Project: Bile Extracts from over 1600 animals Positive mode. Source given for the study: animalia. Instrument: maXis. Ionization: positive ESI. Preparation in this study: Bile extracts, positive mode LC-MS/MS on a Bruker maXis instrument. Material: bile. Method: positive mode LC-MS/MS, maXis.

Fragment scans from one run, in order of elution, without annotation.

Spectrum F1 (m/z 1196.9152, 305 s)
413.2470; 0.04
414.2976; 1.00
415.2355; 0.04
415.3023; 0.26
416.3057; 0.05
432.3127; 0.12

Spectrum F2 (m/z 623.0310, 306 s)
393.9694; 0.25
395.2933; 0.25
413.9781; 0.14
415.9719; 0.19
455.9879; 0.21
475.9925; 0.20
477.9876; 0.41
540.0046; 1.00
558.0177; 0.37
623.0320; 0.94

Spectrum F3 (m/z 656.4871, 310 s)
265.1762; 0.43
266.1790; 0.08
413.2625; 0.07
414.2092; 0.06
414.2961; 1.00
415.3026; 0.27
416.3013; 0.04
432.3098; 0.09

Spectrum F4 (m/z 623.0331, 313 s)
331.9498; 0.12
393.9705; 0.19
413.9741; 0.12
415.9742; 0.19
455.9815; 0.13
475.9947; 0.23
477.9885; 0.36
540.0052; 0.85
558.0136; 0.32
623.0324; 1.00

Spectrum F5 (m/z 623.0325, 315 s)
331.9529; 0.14
393.9680; 0.24
413.9770; 0.15
415.9684; 0.14
455.9855; 0.20
475.9925; 0.24
477.9886; 0.35
540.0071; 1.00
558.0161; 0.29
623.0325; 0.93

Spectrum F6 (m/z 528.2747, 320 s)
140.0682; 0.03
184.0705; 0.04
271.1954; 0.02
339.2996; 0.01
416.2603; 0.02
520.2247; 0.02
525.2520; 0.02
526.2473; 0.02
526.3148; 0.02
528.2744; 1.00

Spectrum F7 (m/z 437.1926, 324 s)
100.1135; 0.06
108.0882; 0.03
135.1169; 0.04
179.0594; 0.03
184.0739; 0.09
214.1025; 0.03
303.1269; 0.06
305.2307; 0.04
393.3428; 0.20
437.1945; 1.00

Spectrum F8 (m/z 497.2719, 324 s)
126.0197; 0.17
184.0752; 0.19
208.0635; 0.19
215.1808; 0.16
321.2361; 1.00
322.2426; 0.12
323.2467; 0.19
339.2677; 0.22
437.1952; 0.15
464.2824; 0.21

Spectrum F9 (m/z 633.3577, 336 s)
137.0213; 0.12
439.3227; 0.10
457.3275; 0.67
458.3148; 0.22
553.3389; 0.18
554.3549; 0.15
597.3491; 0.08
615.3403; 0.22
616.3472; 0.11
633.3586; 1.00

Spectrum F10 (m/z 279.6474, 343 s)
104.1082; 0.23
124.9995; 0.13
149.0104; 0.10
167.0264; 0.13
184.0733; 1.00
190.9635; 0.15
216.9786; 0.35
228.9792; 0.23
240.1004; 0.17
246.9910; 0.12

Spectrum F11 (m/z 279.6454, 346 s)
104.1075; 0.35
112.9875; 0.16
125.0003; 0.13
149.0057; 0.18
184.0288; 0.13
184.0733; 1.00
198.9626; 0.16
216.9814; 0.36
228.9809; 0.40
240.0984; 0.29

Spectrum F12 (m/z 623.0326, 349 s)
331.9555; 0.15
393.9698; 0.23
413.9720; 0.18
415.9677; 0.15
455.9879; 0.18
475.9956; 0.22
477.9881; 0.34
540.0052; 0.92
558.0191; 0.38
623.0321; 1.00

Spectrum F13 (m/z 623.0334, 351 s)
331.9593; 0.11
393.9727; 0.20
413.9789; 0.15
415.9732; 0.13
455.9858; 0.16
475.9953; 0.18
477.9865; 0.37
540.0026; 0.85
558.0114; 0.34
623.0292; 1.00

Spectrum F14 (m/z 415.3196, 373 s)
109.1011; 0.33
135.1163; 0.46
147.1180; 0.51
161.0961; 0.60
173.0992; 0.35
175.1116; 0.54
243.2104; 0.37
261.2185; 0.32
397.3046; 1.00
415.3142; 0.83

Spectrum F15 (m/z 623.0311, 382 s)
184.0739; 0.31
331.9504; 0.13
393.9708; 0.23
413.9777; 0.15
455.9843; 0.19
475.9936; 0.26
477.9878; 0.40
540.0049; 1.00
558.0153; 0.33
623.0333; 0.99

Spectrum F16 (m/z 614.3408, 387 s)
104.1086; 0.19
146.9738; 0.09
184.0744; 0.27
465.2251; 0.08
487.1992; 0.11
487.2797; 1.00
488.1949; 0.11
488.2816; 0.24
546.3499; 0.18
547.3563; 0.08

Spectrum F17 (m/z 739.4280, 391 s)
177.1273; 0.06
184.0736; 0.07
257.1902; 0.05
365.3242; 0.07
383.3294; 0.39
384.3331; 0.12
401.3394; 1.00
402.3409; 0.38
403.3486; 0.06

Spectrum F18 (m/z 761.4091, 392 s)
184.0724; 0.12
585.3767; 1.00
586.3814; 0.38
587.3842; 0.06
761.4046; 0.12

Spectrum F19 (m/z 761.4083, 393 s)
184.0739; 0.37
585.3787; 1.00
586.3817; 0.33
587.3765; 0.06
761.4000; 0.13

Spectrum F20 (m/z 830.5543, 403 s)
184.0741; 0.98
647.3972; 0.14
647.4860; 1.00
648.4904; 0.47
649.4840; 0.13
771.4814; 0.93
772.4341; 0.13
772.4847; 0.36
773.4650; 0.13
830.5467; 0.61

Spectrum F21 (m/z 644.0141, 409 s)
165.0772; 0.07
184.0743; 0.19
199.0181; 0.24
333.2416; 0.12
378.0554; 0.07
461.3299; 0.11
462.3240; 0.08
469.2979; 0.16
469.3612; 1.00
470.3602; 0.30

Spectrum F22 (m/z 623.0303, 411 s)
165.0908; 0.15
393.9703; 0.22
413.9752; 0.19
455.9850; 0.19
475.9892; 0.28
477.9894; 0.38
540.0042; 0.99
541.0084; 0.15
558.0211; 0.30
623.0321; 1.00

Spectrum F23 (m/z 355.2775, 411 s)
109.0742; 0.08
109.1015; 0.12
119.0514; 0.11
133.0702; 0.13
133.1044; 0.07
161.1336; 0.07
229.0652; 0.07
245.2260; 0.14
263.2313; 0.13
355.2805; 1.00

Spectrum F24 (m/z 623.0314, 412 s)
165.0934; 0.13
393.9698; 0.25
413.9767; 0.16
415.9689; 0.13
455.9839; 0.25
475.9919; 0.26
477.9896; 0.39
540.0054; 1.00
558.0193; 0.32
623.0315; 0.87

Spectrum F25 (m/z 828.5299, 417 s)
184.0732; 1.00
185.0787; 0.06
645.4700; 0.13
646.4721; 0.06
769.4666; 0.12
828.5400; 0.04

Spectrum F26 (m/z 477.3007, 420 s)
130.0527; 0.10
135.0032; 0.05
184.0728; 1.00
185.0770; 0.07
435.2172; 0.05
435.2834; 0.21
436.2841; 0.13
453.2955; 0.11

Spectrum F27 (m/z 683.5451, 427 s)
184.0727; 0.55
185.0802; 0.07
222.0757; 0.06
353.2674; 1.00
354.2303; 0.12
354.2729; 0.16
503.3697; 0.07
621.9915; 0.07
622.0360; 0.10
627.3746; 0.08

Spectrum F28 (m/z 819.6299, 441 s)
184.0739; 1.00
185.0724; 0.05
421.2199; 0.08
421.3072; 0.98
422.2329; 0.04
422.3102; 0.29
439.2578; 0.06
439.3173; 0.44
440.3138; 0.12
462.3289; 0.06

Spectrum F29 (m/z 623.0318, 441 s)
393.9677; 0.25
413.9726; 0.17
415.9702; 0.21
455.9893; 0.23
475.9919; 0.21
477.9877; 0.38
540.0068; 1.00
541.0121; 0.15
558.0178; 0.27
623.0330; 0.94

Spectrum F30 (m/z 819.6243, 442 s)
135.0003; 0.04
184.0735; 1.00
185.0715; 0.04
421.2587; 0.09
421.3046; 0.20
422.3050; 0.06
439.3217; 0.13

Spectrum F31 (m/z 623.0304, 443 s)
331.9462; 0.14
351.9618; 0.16
393.9696; 0.31
415.9685; 0.14
455.9904; 0.28
475.9935; 0.21
477.9900; 0.51
540.0070; 1.00
558.0172; 0.32
623.0325; 0.86

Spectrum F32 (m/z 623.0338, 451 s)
331.9507; 0.14
393.9676; 0.21
413.9771; 0.22
415.9720; 0.21
455.9841; 0.18
475.9925; 0.28
477.9846; 0.33
540.0078; 1.00
558.0177; 0.36
623.0275; 0.81

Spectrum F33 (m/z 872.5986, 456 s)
184.0720; 1.00
185.0763; 0.08
629.4808; 0.08
689.5233; 0.69
690.5302; 0.21
813.3698; 0.07
813.5307; 0.44
814.5043; 0.15
814.5363; 0.15
872.6033; 0.25

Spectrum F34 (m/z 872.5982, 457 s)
184.0729; 1.00
185.0799; 0.08
629.4762; 0.07
689.4627; 0.06
689.5330; 0.25
690.5370; 0.14
813.5211; 0.24
814.5305; 0.11
815.4712; 0.05
870.5623; 0.05

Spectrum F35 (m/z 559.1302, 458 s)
128.0633; 0.05
135.0051; 0.10
184.0777; 0.07
496.4335; 0.05
557.3289; 0.05
559.1301; 1.00

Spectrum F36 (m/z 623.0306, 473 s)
331.9526; 0.16
393.9648; 0.30
413.9712; 0.14
415.9731; 0.15
455.9883; 0.25
475.9859; 0.15
477.9919; 0.38
540.0041; 1.00
558.0224; 0.32
623.0306; 0.89

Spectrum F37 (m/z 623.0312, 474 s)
393.9702; 0.27
413.9760; 0.18
415.9770; 0.14
455.9884; 0.16
475.9856; 0.16
477.9883; 0.38
540.0076; 1.00
541.0119; 0.17
558.0132; 0.26
623.0338; 0.85

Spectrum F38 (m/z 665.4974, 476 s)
184.0720; 0.08
200.9512; 0.07
206.1338; 0.03
235.1102; 0.03
325.2166; 0.04
353.2285; 0.11
354.2297; 0.03
409.1860; 0.04
409.2477; 0.06
665.5020; 1.00

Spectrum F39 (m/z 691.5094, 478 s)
184.0751; 0.14
329.2035; 0.05
339.2722; 0.10
353.2243; 0.25
354.1967; 0.05
409.2492; 0.18
410.2182; 0.06
689.3851; 0.05
689.4744; 0.23
691.5100; 1.00

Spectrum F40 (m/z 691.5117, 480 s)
184.0307; 0.02
184.0539; 0.04
184.0746; 0.05
329.2424; 0.04
353.2308; 0.10
409.2496; 0.06
533.3576; 0.02
689.3682; 0.03
689.4830; 0.09
691.5104; 1.00

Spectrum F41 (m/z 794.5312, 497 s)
146.9822; 0.06
184.0728; 1.00
185.0791; 0.06
611.4634; 0.21
612.4641; 0.09
613.4800; 0.10
735.4565; 0.15
736.4625; 0.08
737.4730; 0.05

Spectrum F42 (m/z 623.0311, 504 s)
393.9712; 0.22
415.9685; 0.22
455.9788; 0.15
457.9803; 0.13
475.9861; 0.14
477.9898; 0.47
540.0045; 1.00
541.0117; 0.17
558.0102; 0.32
623.0334; 0.75

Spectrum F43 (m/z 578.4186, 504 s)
161.0238; 0.05
184.0687; 0.09
184.8908; 0.09
216.9190; 0.09
276.2010; 0.07
277.2007; 0.07
298.1781; 0.34
439.4045; 0.06
576.4056; 0.06
578.4180; 1.00

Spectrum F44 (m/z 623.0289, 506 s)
393.9695; 0.17
413.9738; 0.18
415.9702; 0.21
455.9864; 0.22
475.9870; 0.26
477.9830; 0.37
540.0020; 0.85
541.0122; 0.11
558.0207; 0.25
623.0311; 1.00

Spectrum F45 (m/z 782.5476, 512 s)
135.0036; 0.07
146.9813; 0.20
164.0098; 0.09
184.0751; 1.00
200.9568; 0.08
310.9279; 0.07
341.3045; 0.10
378.9117; 0.08
623.4915; 0.09
723.4884; 0.06

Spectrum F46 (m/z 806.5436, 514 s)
146.9825; 0.14
158.9708; 0.07
164.9935; 0.06
184.0735; 1.00
185.0762; 0.13
200.9524; 0.13
226.9475; 0.07
605.5480; 0.07
627.5380; 0.06
788.5269; 0.07

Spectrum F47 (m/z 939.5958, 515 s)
184.0767; 0.03
200.9528; 0.07
216.9249; 0.02
226.9541; 0.07
270.9760; 0.02
336.9156; 0.02
336.9313; 0.03
352.9082; 0.04
937.5914; 0.02
939.5955; 1.00

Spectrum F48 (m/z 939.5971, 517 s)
158.9647; 0.07
184.0762; 0.07
200.9540; 0.07
226.9548; 0.16
362.9267; 0.06
378.9214; 0.07
464.9091; 0.07
740.5741; 0.06
900.9962; 0.06
939.5961; 1.00

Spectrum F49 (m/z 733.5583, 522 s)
158.9638; 0.08
184.0732; 0.10
200.9558; 0.24
226.9536; 0.14
326.8986; 0.09
339.2857; 0.07
395.2847; 0.09
451.2687; 0.05
731.4979; 0.06
733.5621; 1.00

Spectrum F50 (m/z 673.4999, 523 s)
184.0767; 0.03
200.9524; 0.36
226.9550; 0.05
335.2172; 0.20
336.2132; 0.06
336.8999; 0.03
339.2810; 0.04
391.2437; 0.09
573.4208; 0.04
673.4956; 1.00

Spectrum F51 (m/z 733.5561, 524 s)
135.0073; 0.08
184.0736; 0.11
190.9271; 0.08
200.9543; 0.30
226.9508; 0.33
336.9234; 0.07
395.2736; 0.16
451.3143; 0.12
673.5143; 0.09
733.5563; 1.00

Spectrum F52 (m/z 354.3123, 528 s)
144.0777; 0.10
149.0240; 0.05
170.0992; 0.05
354.3151; 1.00

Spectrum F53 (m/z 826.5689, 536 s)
135.0056; 0.09
146.9822; 0.20
158.9638; 0.15
184.0725; 1.00
185.0780; 0.11
200.9497; 0.14
216.9269; 0.18
226.9527; 0.26
641.5189; 0.09
765.4865; 0.09

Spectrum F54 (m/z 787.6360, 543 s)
184.0728; 1.00
200.9529; 0.10
226.9522; 0.25
310.9298; 0.08
378.9142; 0.08
405.3051; 0.78
406.3128; 0.25
423.3176; 0.54
424.3260; 0.11
446.3319; 0.10

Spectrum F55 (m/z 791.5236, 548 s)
184.0719; 1.00
200.9548; 0.21
216.9210; 0.18
226.9550; 0.28
244.9674; 0.10
270.9726; 0.09
615.4937; 0.62
616.4963; 0.31
787.5406; 0.10
791.5327; 0.09

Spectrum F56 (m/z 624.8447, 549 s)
135.0036; 0.06
200.9519; 0.06
216.9234; 0.11
218.9224; 0.05
226.9512; 0.10
393.9691; 0.05
540.0065; 0.13
541.0001; 0.04
622.0295; 1.00
623.0353; 0.22

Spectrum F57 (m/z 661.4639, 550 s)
207.0585; 0.10
225.0750; 0.64
351.2456; 0.11
377.2002; 0.08
489.3329; 0.13
549.3461; 0.15
601.4389; 0.12
658.5045; 0.18
659.5223; 1.00
661.4669; 0.87

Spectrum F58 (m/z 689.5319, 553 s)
158.9647; 0.02
216.9217; 0.05
226.9501; 0.06
351.1989; 0.03
351.2482; 0.19
352.2604; 0.05
407.2710; 0.05
686.4514; 0.03
687.4621; 0.02
689.5316; 1.00

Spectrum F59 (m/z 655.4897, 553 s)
135.0037; 0.16
158.9659; 0.11
200.9496; 0.19
226.9492; 0.26
244.9721; 0.13
317.2089; 0.26
318.2020; 0.12
319.2242; 0.14
339.2885; 0.16
655.4893; 1.00

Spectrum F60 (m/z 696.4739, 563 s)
200.9456; 0.08
216.9277; 0.06
226.9499; 0.23
560.4958; 1.00
561.4193; 0.08
561.5029; 0.60
562.5087; 0.11
693.4408; 0.08
693.5229; 0.25
694.5162; 0.09
